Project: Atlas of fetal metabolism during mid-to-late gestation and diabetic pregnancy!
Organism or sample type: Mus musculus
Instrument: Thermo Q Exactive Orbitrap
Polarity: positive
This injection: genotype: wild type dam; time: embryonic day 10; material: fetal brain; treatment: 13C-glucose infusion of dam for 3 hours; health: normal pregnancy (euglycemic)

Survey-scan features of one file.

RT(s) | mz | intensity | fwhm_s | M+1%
21 | 180.1129 | 4.1e3 | 34 | -
28 | 76.0399 | 5.3e3 | 58 | -
28 | 410.1828 | 4.8e3 | 24 | -
28 | 136.1120 | 4.5e3 | 24 | -
28 | 452.3932 | 4.3e3 | 24 | -
31 | 155.0812 | 4.3e3 | 31 | -
34 | 424.3618 | 5.1e3 | 64 | -
34 | 426.1634 | 4.8e3 | 51 | -
34 | 220.1773 | 4.7e3 | 41 | -
38 | 157.1697 | 5.0e4 | 61 | 10
38 | 170.0809 | 4.1e3 | 31 | -
38 | 179.1064 | 4.1e3 | 27 | -
41 | 244.2265 | 6.0e3 | 64 | -
41 | 319.1657 | 4.9e3 | 47 | -
41 | 278.0833 | 4.6e3 | 31 | -
45 | 212.0624 | 5.0e4 | 47 | -
45 | 171.1201 | 7.6e3 | 27 | -
45 | 627.1137 | 4.7e3 | 41 | -
45 | 186.9439 | 4.4e3 | 37 | -
48 | 212.0102 | 4.4e4 | 20 | -
48 | 239.2363 | 5.2e3 | 41 | -
48 | 201.1846 | 4.8e3 | 57 | -
48 | 161.1170 | 4.6e3 | 30 | -
48 | 166.0497 | 4.5e3 | 20 | -
48 | 236.0809 | 4.5e3 | 47 | -
55 | 200.2008 | 5.6e3 | 41 | -
55 | 205.1180 | 5.2e3 | 31 | -
55 | 238.1992 | 4.9e3 | 27 | -
55 | 164.1279 | 4.7e3 | 54 | -
55 | 228.0062 | 4.6e3 | 24 | -
55 | 163.0750 | 4.6e3 | 34 | -
55 | 433.0409 | 4.4e3 | 34 | -
58 | 212.1155 | 1.3e4 | 41 | -
58 | 262.1236 | 5.5e3 | 37 | -
58 | 268.1032 | 4.9e3 | 24 | -
58 | 241.1441 | 4.6e3 | 34 | -
58 | 167.0813 | 4.3e3 | 24 | -
58 | 309.1798 | 4.2e3 | 24 | -
62 | 212.1759 | 7.3e4 | 51 | -
62 | 212.0590 | 5.2e4 | 51 | -
62 | 645.1247 | 5.3e3 | 61 | -
62 | 150.0759 | 5.1e3 | 47 | -
65 | 212.0509 | 1.8e4 | 34 | -
65 | 212.1322 | 1.8e4 | 27 | -
65 | 229.1262 | 5.4e3 | 37 | -
65 | 147.0802 | 4.8e3 | 27 | -
69 | 212.1262 | 5.1e4 | 37 | -
69 | 405.2219 | 5.2e3 | 64 | -
69 | 128.0818 | 3.7e3 | 21 | -
72 | 212.1789 | 5.8e4 | 20 | -
72 | 212.0153 | 5.7e4 | 44 | -
72 | 243.1372 | 1.1e4 | 51 | -
72 | 335.1569 | 5.9e3 | 54 | -
85 | 509.2785 | 1.9e5 | 12 | -
91 | 744.5873 | 2.4e5 | 37 | -
91 | 78.5034 | 2.4e5 | 17 | -
91 | 87.1752 | 2.3e5 | 20 | -
96 | 296.2943 | 2.4e5 | 37 | -
96 | 392.3365 | 2.3e5 | 26 | -
96 | 141.1366 | 2.3e5 | 28 | -
96 | 256.1538 | 2.2e5 | 29 | -
96 | 149.1323 | 2.1e5 | 26 | -
99 | 355.3676 | 2.4e5 | 20 | -
99 | 362.2894 | 2.4e5 | 17 | -
99 | 762.5288 | 2.4e5 | 23 | -
99 | 87.0628 | 2.0e5 | 20 | -
99 | 133.1008 | 1.9e5 | 31 | -
99 | 81.7295 | 1.7e5 | 23 | -
102 | 365.3000 | 2.3e5 | 14 | -
102 | 270.2787 | 2.2e5 | 14 | -
105 | 118.0652 | 2.0e5 | 26 | -
105 | 97.1004 | 1.9e5 | 28 | -
108 | 288.2369 | 2.3e5 | 15 | -
108 | 502.2959 | 2.3e5 | 14 | -
108 | 430.2022 | 1.7e5 | 20 | -
108 | 149.0232 | 1.5e5 | 70 | -
111 | 198.1485 | 2.1e5 | 20 | -
111 | 453.4409 | 1.9e5 | 17 | -
111 | 288.3429 | 1.9e5 | 20 | -
111 | 141.0907 | 1.7e5 | 26 | -
111 | 215.1275 | 1.6e5 | 20 | -
113 | 224.1639 | 1.9e5 | 11 | -
113 | 183.1014 | 1.8e5 | 20 | -
119 | 121.1011 | 1.6e5 | 14 | -
119 | 258.2704 | 1.6e5 | 24 | -
122 | 301.1276 | 2.3e5 | 21 | -
122 | 186.1122 | 2.1e5 | 18 | -
122 | 283.4112 | 2.1e5 | 27 | -
125 | 260.1853 | 2.4e5 | 21 | -
125 | 280.2163 | 2.1e5 | 24 | -
125 | 172.1159 | 1.6e5 | 236 | -
125 | 360.3181 | 1.2e5 | 46 | -
125 | 311.3052 | 1.1e5 | 40 | -
125 | 585.5315 | 9.6e4 | 15 | -
128 | 328.3399 | 1.4e5 | 45 | -
128 | 204.1228 | 1.3e5 | 86 | -
131 | 146.1173 | 2.2e5 | 27 | -
131 | 175.0898 | 1.1e5 | 637 | -
131 | 662.5684 | 9.1e4 | 31 | -
134 | 173.1284 | 2.1e5 | 34 | -
134 | 151.0964 | 1.9e5 | 43 | -
134 | 168.1228 | 1.4e5 | 34 | -
134 | 282.3527 | 9.7e4 | 15 | -
134 | 152.0704 | 7.1e4 | 44 | -
134 | 383.2167 | 5.9e4 | 149 | -
134 | 226.0836 | 4.3e4 | 31 | -
134 | 320.2341 | 4.2e4 | 28 | -
137 | 353.2656 | 2.4e5 | 46 | 20
137 | 206.1386 | 1.7e5 | 34 | -
137 | 282.3466 | 1.2e5 | 31 | -
137 | 162.1122 | 1.2e5 | 28 | -
137 | 171.1203 | 1.1e5 | 50 | -
137 | 210.1098 | 9.1e4 | 47 | -
137 | 100.0760 | 6.6e4 | 40 | -
137 | 656.3366 | 5.7e4 | 28 | -
137 | 169.0857 | 5.1e4 | 34 | -
137 | 161.0708 | 5.1e4 | 15 | -
137 | 591.3625 | 3.9e4 | 37 | -
140 | 282.3130 | 1.6e5 | 31 | -
140 | 383.3261 | 1.3e5 | 49 | -
140 | 314.1462 | 7.5e4 | 146 | -
140 | 469.3995 | 6.7e4 | 28 | -
140 | 768.5545 | 6.4e4 | 25 | -
140 | 257.1488 | 5.7e4 | 146 | -
140 | 207.1238 | 4.6e4 | 120 | -
140 | 193.0721 | 4.6e4 | 28 | -
143 | 218.1748 | 1.2e5 | 37 | -
143 | 272.2946 | 1.0e5 | 44 | -
143 | 296.0981 | 8.2e4 | 37 | -
143 | 212.0122 | 7.4e4 | 22 | -
143 | 332.3307 | 6.2e4 | 34 | -
143 | 246.1333 | 3.9e4 | 72 | -
146 | 247.1730 | 8.8e4 | 50 | -
146 | 212.0606 | 5.9e4 | 47 | -
146 | 304.2109 | 5.8e4 | 53 | -
149 | 245.0992 | 9.9e4 | 40 | -
149 | 301.1066 | 6.6e4 | 37 | -
149 | 303.1131 | 6.1e4 | 28 | -
149 | 132.1018 | 6.1e4 | 34 | -
149 | 155.0813 | 5.7e4 | 31 | -
149 | 330.1695 | 4.5e4 | 114 | -
149 | 372.3464 | 4.5e4 | 40 | -
152 | 304.2993 | 1.0e5 | 41 | -
152 | 159.1127 | 7.7e4 | 59 | -
152 | 86.0605 | 7.1e4 | 149 | -
152 | 329.0043 | 2.7e4 | 199 | -
156 | 400.2434 | 1.0e5 | 164 | -
156 | 212.1282 | 7.7e4 | 31 | -
156 | 300.1032 | 7.6e4 | 37 | -
156 | 150.0582 | 4.5e4 | 31 | -
156 | 208.1905 | 4.3e4 | 196 | -
156 | 404.3265 | 4.1e4 | 22 | -
156 | 302.1101 | 3.3e4 | 16 | -
159 | 144.9820 | 2.3e5 | 92 | -
159 | 172.0966 | 1.0e5 | 50 | -
159 | 130.0863 | 1.0e5 | 43 | -
159 | 234.1334 | 9.1e4 | 72 | -
159 | 210.1335 | 8.5e4 | 34 | -
159 | 189.1132 | 3.3e4 | 197 | -
159 | 83.0609 | 3.0e4 | 143 | -
162 | 309.3257 | 1.7e5 | 44 | 24
162 | 176.1280 | 1.1e5 | 32 | -
162 | 146.9802 | 1.1e5 | 66 | -
162 | 148.0425 | 8.8e4 | 41 | -
162 | 97.0400 | 3.7e4 | 22 | -
162 | 193.1071 | 3.7e4 | 38 | -
162 | 172.1523 | 3.2e4 | 219 | -
165 | 380.0862 | 9.9e4 | 50 | -
165 | 397.2708 | 5.1e4 | 50 | -
165 | 212.1050 | 5.1e4 | 34 | -
165 | 136.0212 | 4.9e4 | 98 | -
165 | 147.0762 | 4.7e4 | 31 | -
165 | 154.0496 | 4.2e4 | 38 | -
165 | 291.1911 | 4.1e4 | 41 | -
165 | 161.0919 | 4.0e4 | 31 | -
165 | 143.0814 | 2.7e4 | 131 | -
168 | 244.1540 | 6.6e4 | 50 | -
168 | 191.1105 | 2.9e4 | 267 | -
168 | 252.1088 | 2.8e4 | 28 | -
168 | 146.0721 | 2.8e4 | 101 | -
168 | 288.2527 | 2.5e4 | 25 | -
171 | 162.1487 | 1.8e5 | 31 | -
171 | 146.0269 | 1.5e5 | 44 | -
171 | 262.0236 | 1.4e5 | 47 | -
171 | 139.0501 | 1.2e5 | 76 | -
171 | 175.0502 | 1.0e5 | 47 | -
171 | 212.1760 | 7.4e4 | 53 | -
171 | 157.0858 | 5.0e4 | 69 | -
171 | 188.0917 | 5.0e4 | 60 | -
171 | 250.0932 | 4.3e4 | 28 | -
171 | 282.2115 | 4.1e4 | 22 | -
171 | 244.9972 | 3.0e4 | 41 | -
171 | 231.1431 | 1.9e4 | 99 | -
174 | 148.1330 | 1.1e5 | 37 | -
174 | 189.1232 | 4.5e4 | 57 | -
174 | 166.1072 | 4.5e4 | 56 | -
174 | 138.0548 | 3.6e4 | 63 | -
174 | 212.1087 | 3.0e4 | 51 | -
174 | 189.1484 | 1.9e4 | 118 | -
174 | 121.0398 | 1.8e4 | 28 | -
177 | 232.1420 | 3.2e4 | 44 | -
177 | 148.0336 | 2.3e4 | 38 | -
177 | 462.3776 | 1.8e4 | 16 | -
181 | 168.0654 | 1.6e5 | 35 | -
181 | 240.1015 | 1.3e5 | 41 | 22
181 | 286.1028 | 4.1e4 | 38 | -
181 | 236.0726 | 4.1e4 | 82 | -
181 | 211.1438 | 3.6e4 | 47 | -
181 | 212.0809 | 3.0e4 | 48 | -
181 | 232.1446 | 3.0e4 | 32 | -
181 | 163.0500 | 2.8e4 | 41 | -
181 | 279.1336 | 2.5e4 | 57 | -
181 | 262.0917 | 2.2e4 | 41 | -
181 | 280.1025 | 1.5e4 | 22 | -
181 | 196.0942 | 1.3e4 | 25 | -
184 | 281.2947 | 1.4e5 | 47 | -
184 | 124.0394 | 6.9e4 | 41 | -
184 | 317.1485 | 5.1e4 | 63 | 33
184 | 168.1018 | 4.5e4 | 44 | -
184 | 150.0549 | 2.9e4 | 28 | -
184 | 229.0817 | 2.6e4 | 32 | -
184 | 462.1505 | 2.6e4 | 22 | -
184 | 212.0732 | 2.6e4 | 96 | -
184 | 244.1176 | 2.1e4 | 118 | -
184 | 104.0428 | 1.9e4 | 112 | -
184 | 180.0443 | 1.5e4 | 54 | -
187 | 170.0810 | 1.2e5 | 51 | -
187 | 140.0341 | 9.1e4 | 35 | -
187 | 245.1492 | 4.2e4 | 127 | -
187 | 282.3329 | 3.9e4 | 25 | -
187 | 151.0613 | 3.4e4 | 44 | -
187 | 219.1337 | 3.4e4 | 47 | -
187 | 203.1025 | 2.8e4 | 61 | -
187 | 206.0666 | 2.0e4 | 96 | -
187 | 154.0610 | 1.9e4 | 35 | -
187 | 377.1448 | 1.8e4 | 25 | -
190 | 219.0182 | 4.0e4 | 45 | -
190 | 312.1297 | 2.7e4 | 35 | -
190 | 154.9900 | 1.8e4 | 83 | -
190 | 282.2210 | 1.6e4 | 38 | -
190 | 378.0707 | 1.5e4 | 19 | -
193 | 283.1032 | 6.4e4 | 41 | -
193 | 206.0809 | 5.3e4 | 32 | -
193 | 134.0811 | 4.1e4 | 57 | -
193 | 172.0425 | 3.0e4 | 41 | -
193 | 169.0607 | 2.5e4 | 54 | -
193 | 238.0917 | 2.4e4 | 67 | -
193 | 232.1939 | 2.3e4 | 29 | -
193 | 254.1018 | 1.8e4 | 45 | -
193 | 260.1601 | 1.8e4 | 45 | -
193 | 245.0587 | 1.6e4 | 41 | -
193 | 396.9155 | 1.3e4 | 41 | -
193 | 277.1755 | 1.2e4 | 19 | -
196 | 150.1124 | 1.1e5 | 41 | -
196 | 313.1750 | 5.5e4 | 152 | -
196 | 190.0497 | 4.6e4 | 123 | -
196 | 113.0348 | 4.3e4 | 41 | -
196 | 271.2738 | 2.3e4 | 45 | -
196 | 151.1116 | 1.9e4 | 73 | -
196 | 302.0840 | 1.8e4 | 38 | -
196 | 252.0482 | 1.6e4 | 32 | -
196 | 405.1984 | 1.5e4 | 38 | -
196 | 269.1602 | 1.5e4 | 22 | -
196 | 122.0602 | 1.5e4 | 16 | -
200 | 212.1776 | 9.0e4 | 19 | -
200 | 220.2051 | 7.4e4 | 19 | -
200 | 277.1988 | 1.6e4 | 77 | -
200 | 257.1124 | 1.6e4 | 32 | -
200 | 224.0913 | 1.4e4 | 38 | -
200 | 223.1074 | 1.4e4 | 38 | -
200 | 256.1176 | 1.2e4 | 25 | -
203 | 258.0733 | 8.9e4 | 38 | -
203 | 220.1545 | 8.6e4 | 45 | -
203 | 212.1298 | 8.2e4 | 45 | -
203 | 453.1869 | 5.0e4 | 48 | -
203 | 165.0861 | 4.2e4 | 45 | -
203 | 232.1170 | 3.2e4 | 51 | -
203 | 324.1840 | 2.5e4 | 48 | -
203 | 171.1377 | 2.4e4 | 57 | -
203 | 74.0970 | 2.1e4 | 86 | -
203 | 236.0914 | 1.9e4 | 38 | -
203 | 156.0289 | 1.4e4 | 23 | -
206 | 256.1651 | 1.1e5 | 143 | -
206 | 271.1135 | 1.1e5 | 35 | -
206 | 273.1203 | 7.3e4 | 41 | 29
206 | 479.1912 | 4.9e4 | 38 | -
206 | 272.1170 | 4.8e4 | 38 | -
206 | 228.2683 | 4.5e4 | 54 | -
206 | 261.0282 | 3.0e4 | 51 | -
206 | 390.2224 | 2.6e4 | 48 | -
206 | 274.1645 | 2.2e4 | 57 | -
206 | 269.1004 | 2.1e4 | 35 | -
206 | 265.1753 | 1.9e4 | 32 | -
206 | 264.0813 | 1.9e4 | 32 | -
206 | 260.1489 | 1.6e4 | 35 | -
206 | 151.0865 | 1.4e4 | 57 | -
206 | 104.0828 | 1.2e4 | 29 | -
206 | 99.0557 | 1.2e4 | 57 | -
209 | 258.1080 | 1.7e5 | 42 | 12
209 | 184.0966 | 6.8e4 | 54 | -
209 | 464.2053 | 2.6e4 | 57 | -
209 | 180.1017 | 2.1e4 | 121 | -
209 | 200.1644 | 2.0e4 | 45 | -
209 | 262.1926 | 1.9e4 | 48 | -
209 | 434.0378 | 1.8e4 | 60 | -
209 | 166.0497 | 1.7e4 | 26 | -
209 | 346.0727 | 1.6e4 | 29 | -
209 | 246.1443 | 1.6e4 | 51 | -
209 | 253.2634 | 1.5e4 | 32 | -
209 | 159.0763 | 1.4e4 | 38 | -
212 | 220.1064 | 6.9e4 | 45 | -
212 | 461.2097 | 4.7e4 | 35 | -
212 | 220.1265 | 3.8e4 | 45 | -
212 | 212.0525 | 2.8e4 | 60 | -
212 | 220.0725 | 2.5e4 | 35 | -
212 | 97.0400 | 2.2e4 | 29 | -
212 | 98.0234 | 1.6e4 | 35 | -
212 | 245.1177 | 1.3e4 | 32 | -
216 | 323.1806 | 1.8e5 | 45 | -
216 | 202.1072 | 1.8e5 | 54 | -
216 | 220.0826 | 8.6e4 | 45 | -
216 | 246.1140 | 6.4e4 | 48 | -
216 | 220.1089 | 5.9e4 | 38 | -
216 | 220.1506 | 5.3e4 | 48 | -
216 | 221.1154 | 4.2e4 | 45 | -
216 | 242.1122 | 3.7e4 | 45 | -
216 | 220.1620 | 2.5e4 | 35 | -
216 | 167.0449 | 2.3e4 | 41 | -
216 | 220.0953 | 1.8e4 | 38 | -
216 | 257.1683 | 1.6e4 | 80 | -
216 | 427.1539 | 1.4e4 | 19 | -
216 | 277.1210 | 1.2e4 | 29 | -
219 | 114.0549 | 7.9e4 | 23 | -
219 | 137.0588 | 5.9e4 | 35 | -
219 | 324.0908 | 5.8e4 | 45 | -
219 | 220.1288 | 5.7e4 | 51 | -
219 | 171.0761 | 3.9e4 | 57 | -
219 | 182.1022 | 3.1e4 | 38 | -
219 | 136.0664 | 1.9e4 | 22 | -
219 | 391.9597 | 1.9e4 | 41 | -
219 | 175.1076 | 1.9e4 | 80 | -
219 | 127.0155 | 1.8e4 | 29 | -
219 | 143.0702 | 1.6e4 | 29 | -
219 | 280.1622 | 1.5e4 | 45 | -
222 | 135.0755 | 4.6e4 | 38 | -
222 | 212.0559 | 3.8e4 | 67 | -
222 | 220.0780 | 3.2e4 | 32 | -
222 | 200.0917 | 2.9e4 | 76 | -
222 | 180.0864 | 2.5e4 | 41 | -
222 | 173.0920 | 1.8e4 | 102 | -
222 | 236.1124 | 1.7e4 | 57 | -
222 | 164.0827 | 1.4e4 | 41 | -
225 | 258.1695 | 2.2e5 | 19 | 13
225 | 146.0810 | 9.3e4 | 54 | -
225 | 90.0554 | 8.0e4 | 41 | -
225 | 342.2015 | 5.0e4 | 95 | -
225 | 182.0559 | 4.3e4 | 38 | -
225 | 155.0450 | 4.2e4 | 41 | -
225 | 136.1044 | 3.3e4 | 16 | -
225 | 136.0440 | 3.2e4 | 38 | -
225 | 355.1716 | 2.9e4 | 22 | -
225 | 213.0520 | 2.8e4 | 32 | -
225 | 347.1489 | 2.8e4 | 35 | -
225 | 234.9821 | 2.7e4 | 29 | -
225 | 186.0758 | 2.6e4 | 38 | -
225 | 217.0819 | 2.2e4 | 63 | -
225 | 136.0563 | 2.2e4 | 19 | -
225 | 212.1179 | 1.9e4 | 60 | -
225 | 203.1105 | 1.9e4 | 48 | -
225 | 415.2102 | 1.8e4 | 89 | -
225 | 156.0402 | 1.7e4 | 19 | -
225 | 197.1283 | 1.7e4 | 42 | -
225 | 104.0594 | 1.3e4 | 67 | -
229 | 210.1335 | 1.4e5 | 35 | -
229 | 160.0967 | 1.4e5 | 67 | -
229 | 215.1388 | 1.1e5 | 54 | -
229 | 142.0861 | 9.6e4 | 54 | -
229 | 115.0867 | 4.5e4 | 16 | -
229 | 302.1381 | 3.7e4 | 58 | -
229 | 178.0531 | 3.5e4 | 38 | -
229 | 192.0863 | 3.3e4 | 38 | -
229 | 114.0985 | 2.9e4 | 32 | -
229 | 218.1024 | 2.9e4 | 45 | -
229 | 253.0927 | 2.6e4 | 38 | -
229 | 255.1443 | 2.2e4 | 32 | -
229 | 136.0491 | 2.1e4 | 57 | -
229 | 211.9962 | 1.4e4 | 25 | -
232 | 168.0322 | 6.4e4 | 32 | -
232 | 248.1694 | 4.4e4 | 190 | -
232 | 115.0634 | 2.9e4 | 28 | -
232 | 152.0565 | 2.4e4 | 41 | -
232 | 114.0704 | 2.2e4 | 38 | -
232 | 190.0144 | 2.0e4 | 19 | -
232 | 113.0599 | 1.3e4 | 35 | -
235 | 276.1800 | 1.4e5 | 51 | -
235 | 241.1542 | 1.3e5 | 213 | 14
235 | 276.1953 | 8.3e4 | 279 | -
235 | 325.1532 | 4.3e4 | 32 | -
235 | 199.1563 | 2.7e4 | 22 | -
235 | 181.0525 | 2.5e4 | 35 | -
